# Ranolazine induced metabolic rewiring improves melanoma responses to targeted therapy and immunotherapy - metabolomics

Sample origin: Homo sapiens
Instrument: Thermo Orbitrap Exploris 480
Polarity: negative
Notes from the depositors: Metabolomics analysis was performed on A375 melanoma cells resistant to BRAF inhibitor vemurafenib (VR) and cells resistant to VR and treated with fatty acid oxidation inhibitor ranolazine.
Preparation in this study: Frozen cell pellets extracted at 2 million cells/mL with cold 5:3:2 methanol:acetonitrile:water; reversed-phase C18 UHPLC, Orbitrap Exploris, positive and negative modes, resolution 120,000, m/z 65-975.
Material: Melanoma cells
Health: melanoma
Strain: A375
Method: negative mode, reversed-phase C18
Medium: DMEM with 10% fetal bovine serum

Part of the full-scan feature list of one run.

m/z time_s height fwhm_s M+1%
87.009 71 1.8e5 4 -
227.401 71 7.2e4 6 -
91.030 71 5.6e4 32 -
115.040 72 1.9e5 5 -
115.076 72 1.4e5 19 -
75.009 72 3.6e5 1 -
101.061 72 1.3e5 2 -
303.961 72 6.9e4 53 -
89.024 73 5.0e5 12 -
143.108 73 1.9e5 4 -
85.004 73 1.3e5 20 -
86.025 73 2.1e5 2 -
75.009 73 4.5e5 1 -
113.036 74 1.5e5 7 -
227.398 74 6.0e4 3 -
86.025 74 2.1e5 1 -
97.041 74 2.0e5 2 -
74.025 74 3.2e5 4 -
102.957 74 1.1e5 11 -
85.004 75 1.4e5 2 -
69.009 76 1.2e5 55 -
115.040 77 2.0e5 3 -
98.025 78 2.9e5 8 -
194.906 78 1.9e5 9 -
109.041 78 1.3e5 8 -
227.400 78 6.0e4 4 -
99.007 78 3.8e5 3 -
75.009 79 4.0e5 25 -
113.036 79 1.6e5 25 -
85.004 79 1.4e5 29 -
165.075 79 6.0e4 16 -
74.025 80 3.0e5 3 -
87.009 80 1.8e5 2 -
164.072 80 5.7e5 18 -
194.906 81 2.1e5 2 -
115.040 81 2.1e5 4 -
99.007 82 3.3e5 2 -
121.030 82 2.3e5 7 -
143.108 82 1.8e5 8 -
117.019 82 1.0e5 51 -
86.025 82 2.2e5 11 -
98.025 82 2.9e5 5 -
145.963 83 2.0e5 8 -
99.009 83 6.6e4 4 -
177.968 83 1.4e5 24 -
74.025 83 3.1e5 4 -
194.906 83 2.2e5 7 -
74.025 85 3.0e5 3 -
87.009 85 1.8e5 3 -
72.009 85 1.4e5 46 -
157.087 85 1.4e5 6 -
101.061 85 1.2e5 11 -
109.041 86 1.1e5 3 -
115.040 86 2.1e5 3 -
227.399 87 5.4e4 2 -
89.024 87 4.9e5 8 -
86.025 87 1.9e5 2 -
74.025 88 2.7e5 1 -
227.400 88 5.2e4 2 -
121.030 88 2.2e5 1 -
115.051 89 3.1e5 50 -
99.020 89 1.4e5 38 -
117.929 89 1.1e5 34 -
202.987 90 1.4e5 29 -
217.003 90 2.3e5 32 9
86.025 90 2.1e5 22 -
115.040 90 2.0e5 3 -
121.030 90 2.2e5 5 -
74.025 91 3.3e5 32 -
187.098 91 9.0e4 4 -
145.963 91 1.9e5 2 -
236.971 91 3.4e5 23 -
89.024 92 5.0e5 14 -
177.968 92 1.9e5 24 -
221.958 92 1.8e5 33 7
227.399 92 5.0e4 6 -
101.061 92 1.3e5 13 -
235.974 93 6.0e5 50 8
174.955 93 1.4e5 21 -
222.956 93 7.5e4 21 -
220.960 93 1.9e5 23 -
302.963 93 6.4e4 23 -
176.950 93 5.1e4 22 -
99.006 93 2.0e5 2 -
176.970 93 7.1e4 22 -
87.045 94 1.1e5 11 -
194.906 94 2.2e5 2 -
145.963 94 1.8e5 3 -
68.014 94 2.7e5 2 -
194.906 96 1.8e5 1 -
171.103 96 1.5e5 2 -
115.051 97 2.7e5 2 -
68.014 97 2.4e5 2 -
194.906 97 2.1e5 4 -
84.991 97 1.5e5 2 -
173.046 97 6.8e4 29 -
121.030 97 2.2e5 4 -
145.963 97 2.0e5 3 -
113.024 97 7.0e4 1 -
68.014 98 2.7e5 1 -
72.993 98 9.9e4 39 -
171.103 98 1.5e5 3 -
145.963 98 2.1e5 2 -
84.991 99 1.4e5 8 -
102.020 100 5.1e4 53 -
157.123 100 6.9e5 5 -
68.014 100 2.5e5 2 -
103.004 101 6.7e4 28 -
116.035 101 9.1e4 42 -
121.030 101 2.2e5 2 -
72.009 101 1.4e5 13 -
145.963 101 2.1e5 4 -
143.071 101 1.3e5 3 -
73.030 101 1.1e5 6 -
171.103 102 1.8e5 3 -
113.036 102 1.2e5 1 -
68.014 102 2.4e5 2 -
113.036 103 1.4e5 8 -
115.051 103 2.8e5 2 -
127.040 103 9.6e4 5 -
194.906 103 1.7e5 4 -
157.051 103 1.6e5 1 -
132.923 104 6.3e4 43 -
171.103 104 1.7e5 1 -
169.051 104 5.9e4 2 -
95.025 104 1.2e5 60 -
127.076 104 8.1e4 2 -
213.077 104 1.9e5 1 8
171.066 104 8.2e4 2 -
245.103 105 3.2e5 1 12
68.014 105 2.6e5 5 -
167.035 105 7.0e4 1 -
123.045 105 6.2e4 1 -
215.093 105 5.3e5 2 10
187.098 105 3.1e5 2 10
243.087 105 1.1e5 2 -
227.093 106 1.7e5 4 13
187.010 106 1.5e5 13 -
186.114 106 1.1e5 2 -
164.072 106 1.0e5 1 -
241.072 106 8.0e4 1 -
82.030 106 7.9e4 51 -
91.030 106 7.3e4 5 -
229.108 106 4.7e5 1 10
106.041 106 3.1e5 4 -
201.026 106 2.0e5 14 -
97.041 106 1.9e5 25 -
109.041 106 1.9e5 7 -
145.087 106 8.0e4 2 -
110.036 106 6.8e4 4 -
267.088 106 4.9e4 2 -
273.098 106 3.6e5 2 13
247.119 106 2.3e5 1 -
236.093 106 7.4e4 1 -
124.052 106 6.2e4 6 -
189.113 106 5.8e4 2 -
137.024 106 5.5e4 1 -
165.019 106 5.2e4 1 -
271.070 106 3.5e5 1 12
197.082 106 1.6e5 3 -
225.065 106 5.1e4 1 -
257.103 107 5.8e5 2 11
259.119 107 3.3e5 7 12
199.098 107 3.2e5 2 11
299.114 107 1.4e5 6 -
155.108 107 9.3e4 4 -
129.976 107 6.2e4 7 -
179.035 107 5.1e4 2 -
273.134 107 6.8e5 4 14
201.113 107 4.6e5 1 -
243.171 107 7.2e4 1 -
283.083 107 6.9e4 1 -
172.994 107 5.9e4 8 -
159.939 107 5.5e4 6 -
897.893 107 1.1e5 2 -
325.129 107 9.1e4 2 -
311.114 107 5.8e4 2 -
171.048 107 2.8e5 2 -
360.239 107 1.1e5 1 -
311.068 107 1.0e5 1 -
341.124 107 7.2e4 10 -
193.051 107 7.1e4 1 -
327.109 107 6.2e4 2 -
233.103 107 5.8e4 6 -
200.129 107 5.7e4 1 -
289.129 108 6.2e5 2 15
353.049 108 4.1e5 1 18
182.010 108 2.8e5 1 -
231.124 108 1.9e5 2 -
371.060 108 1.4e5 1 -
207.012 108 1.1e5 1 -
369.155 108 9.6e4 3 -
355.140 108 9.4e4 4 -
183.005 108 8.2e4 1 -
503.214 108 8.0e4 1 -
371.135 108 6.5e4 2 -
168.989 108 4.7e5 2 -
217.108 108 3.2e5 3 -
212.979 108 2.9e5 2 -
353.161 108 7.0e4 2 -
287.150 108 5.0e5 2 17
251.969 108 4.9e5 2 -
252.967 108 4.0e5 2 -
213.113 108 3.7e5 3 -
275.150 108 3.7e5 2 -
271.155 108 3.5e5 2 -
333.092 108 2.6e5 1 -
313.166 108 2.4e5 2 -
183.103 108 2.3e5 3 -
371.171 108 1.9e5 2 -
441.213 108 1.8e5 2 -
159.103 108 1.7e5 3 -
192.049 108 1.7e5 1 -
273.171 108 1.6e5 2 -
385.187 108 1.5e5 2 -
499.255 108 1.5e5 2 -
228.913 108 1.4e5 1 -
585.256 108 1.3e5 1 -
355.176 108 1.1e5 2 -
385.151 108 1.0e5 3 -
399.202 108 9.8e4 2 -
249.032 108 9.2e4 1 -
383.171 108 9.1e4 3 -
427.197 108 9.1e4 3 -
131.035 108 8.9e4 13 -
241.996 108 8.8e4 1 -
397.187 108 8.8e4 2 -
325.166 108 8.6e4 5 -
439.197 108 8.4e4 1 -
415.161 108 8.3e4 4 -
443.193 108 8.2e4 2 -
231.160 108 8.1e4 2 -
274.048 108 7.9e4 1 -
337.091 108 7.7e4 1 -
483.224 108 7.0e4 2 -
517.229 108 6.7e4 1 -
339.145 108 6.5e4 3 -
357.119 108 6.0e4 3 -
485.203 108 5.9e4 2 -
173.082 108 5.7e4 6 -
143.035 108 5.6e4 2 -
100.004 108 5.5e4 11 -
443.156 108 5.5e4 1 -
427.161 108 5.5e4 2 -
243.124 108 6.5e5 2 19
163.061 108 5.6e5 2 -
332.099 108 5.2e5 2 17
173.118 108 4.4e5 3 12
227.129 108 4.0e5 4 15
255.124 108 3.6e5 3 -
403.197 108 3.2e5 4 -
115.051 108 2.9e5 13 -
285.134 108 2.6e5 7 -
243.160 108 2.6e5 2 -
145.963 108 2.5e5 16 -
359.135 108 2.2e5 3 -
127.040 108 2.1e5 10 -
244.986 108 1.9e5 2 -
491.193 108 1.8e5 1 -
285.171 108 1.8e5 2 -
341.161 108 1.8e5 3 -
347.135 108 1.7e5 3 -
263.114 108 1.6e5 2 -
219.088 108 1.5e5 4 -
224.057 108 1.4e5 2 -
429.213 108 1.4e5 1 -
443.229 108 1.4e5 2 -
236.096 108 1.2e5 2 -
165.056 108 1.2e5 2 -
350.109 108 1.1e5 2 -
353.135 108 1.1e5 1 -
193.090 108 1.0e5 2 -
413.182 108 1.0e5 3 -
457.208 108 1.0e5 2 -
311.150 108 1.0e5 3 -
119.035 108 9.7e4 21 -
473.203 108 8.7e4 2 -
501.234 108 8.6e4 1 -
183.139 108 8.4e4 4 -
475.219 108 8.3e4 1 -
531.245 108 8.0e4 1 -
91.004 108 7.7e4 4 -
369.192 108 7.7e4 4 -
67.276 108 7.2e4 1 -
445.244 108 6.5e4 2 -
455.192 108 6.5e4 2 -
473.239 108 6.0e4 2 -
397.150 108 5.7e4 2 -
288.117 108 5.5e4 6 -
101.024 109 4.4e5 14 -
227.399 109 3.0e5 2 -
214.145 109 2.9e5 2 -
240.914 109 2.6e5 2 -
333.119 109 1.7e5 2 -
527.250 109 1.5e5 2 -
513.235 109 1.4e5 1 -
323.090 109 1.2e5 2 -
287.186 109 1.1e5 2 -
99.009 109 9.7e4 9 -
345.119 109 9.6e4 5 -
399.166 109 9.1e4 4 -
471.224 109 8.7e4 2 -
312.109 109 8.3e4 1 -
141.056 109 7.8e4 10 -
391.161 109 7.6e4 11 -
183.066 109 7.4e4 9 -
169.123 109 7.0e4 3 -
122.025 109 6.2e4 10 -
211.061 109 5.8e4 6 -
101.061 109 2.1e5 12 -
283.155 109 2.0e5 5 -
285.098 109 1.8e5 2 -
159.066 109 1.6e5 3 -
231.087 109 1.5e5 5 -
242.911 109 1.5e5 2 -
103.040 109 1.3e5 12 -
145.051 109 1.3e5 5 -
261.098 109 1.1e5 7 -
405.177 109 1.0e5 3 -
197.020 109 9.2e4 1 -
373.223 109 8.6e4 12 -
203.092 109 6.7e4 9 -
497.239 109 6.4e4 1 -
217.072 109 6.1e4 4 -
227.041 109 5.7e4 1 -
207.051 109 5.6e4 3 -
111.009 109 5.3e4 13 -
201.077 109 6.6e5 4 -
417.213 109 3.0e5 2 -
239.129 109 1.8e5 7 -
193.090 109 1.4e5 1 -
87.045 109 1.4e5 15 -
249.078 109 1.3e5 1 -
497.225 109 1.2e5 1 -
103.015 109 1.1e5 44 -
277.129 109 1.0e5 5 -
168.103 109 9.6e4 2 -
237.077 109 9.4e4 3 -
327.182 109 9.0e4 4 -
241.057 109 8.1e4 1 -
302.133 109 7.6e4 4 -
97.030 109 7.3e4 4 -
371.146 109 6.0e4 1 -
294.982 109 4.9e4 1 -
345.156 110 6.2e5 4 21
287.114 110 4.6e5 3 -
301.166 110 4.1e5 2 17
87.009 110 3.8e5 7 -
245.139 110 3.3e5 2 -
157.069 110 3.3e5 4 -
247.119 110 1.8e5 4 -
497.167 110 1.6e5 2 -
411.188 110 1.5e5 2 -
247.082 110 8.9e4 4 -
297.171 110 8.7e4 4 -
230.986 110 7.2e4 2 -
380.051 110 6.4e4 2 -
487.219 110 6.0e4 4 -
127.076 110 5.5e4 3 -
149.061 110 2.9e5 2 -
255.088 110 2.0e5 2 -
161.064 110 1.5e5 4 -
390.185 110 6.2e4 3 -
85.004 110 5.0e4 3 -
375.166 110 3.5e5 5 17
487.650 110 3.3e5 2 47
303.145 110 3.0e5 5 -
500.657 110 2.7e5 2 42
93.001 110 2.5e5 6 -
301.041 110 2.4e5 4 -
267.124 110 1.7e5 2 -
289.166 110 1.7e5 2 -
344.979 110 1.2e5 6 -
235.101 110 1.0e5 5 -
348.130 110 8.5e4 2 -
209.112 110 7.5e4 3 -
285.126 110 6.8e4 2 -
80.917 110 6.3e4 21 -
187.134 110 5.9e5 2 -
229.145 110 5.6e5 4 15
185.082 110 3.8e5 4 -
298.943 110 3.8e5 2 -
300.044 110 2.8e5 4 -
279.127 110 1.5e5 3 -
181.087 110 1.1e5 4 -
268.983 110 1.0e5 2 -
74.991 110 8.7e4 4 -
221.085 110 7.6e4 4 -
406.172 110 7.5e4 2 -
321.111 110 7.5e4 3 -
96.960 110 7.4e4 16 -
281.143 110 6.4e4 2 -
379.153 110 6.2e4 2 -
353.032 110 6.2e4 4 -
173.082 110 5.4e4 6 -
113.989 110 5.1e4 6 -
175.080 111 7.2e5 4 12
228.161 111 5.5e5 2 -
115.077 111 4.2e5 4 -
343.176 111 2.1e5 5 -
